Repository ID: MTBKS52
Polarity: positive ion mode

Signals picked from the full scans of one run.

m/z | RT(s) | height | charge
504.186 | 313 | 7.1e0 | -
112.964 | 314 | 9.1e0 | -
656.197 | 314 | 6.5e0 | -
130.008 | 314 | 1.6e1 | -
114.976 | 314 | 9.5e0 | -
115.960 | 315 | 1.0e1 | -
113.015 | 315 | 7.1e0 | -
171.994 | 316 | 1.2e1 | -
123.039 | 316 | 1.1e1 | -
112.015 | 318 | 2.1e1 | -
1284.225 | 318 | 7.1e0 | -
592.036 | 318 | 5.7e1 | -
114.970 | 318 | 8.1e0 | -
829.167 | 319 | 3.6e1 | 1
605.093 | 319 | 1.3e1 | -
1023.171 | 319 | 1.1e1 | -
757.189 | 319 | 5.6e1 | -
525.111 | 319 | 3.8e1 | -
186.951 | 319 | 2.3e1 | -
1007.228 | 319 | 1.4e1 | -
522.231 | 320 | 2.0e1 | 1
845.193 | 321 | 5.3e1 | 1
801.194 | 321 | 9.1e0 | -
143.970 | 321 | 9.0e0 | -
191.143 | 321 | 3.2e1 | -
402.251 | 321 | 1.1e1 | -
133.101 | 322 | 2.8e1 | -
241.884 | 322 | 7.8e0 | -
100.506 | 323 | 1.2e1 | -
141.959 | 323 | 5.2e1 | -
801.211 | 323 | 1.2e1 | -
111.018 | 324 | 4.6e1 | -
115.962 | 326 | 1.6e1 | -
171.987 | 326 | 8.9e0 | -
158.003 | 327 | 3.7e1 | -
130.003 | 327 | 1.5e1 | -
169.981 | 328 | 1.4e1 | -
659.194 | 328 | 3.1e1 | -
154.994 | 328 | 1.7e1 | -
830.178 | 329 | 1.1e1 | -
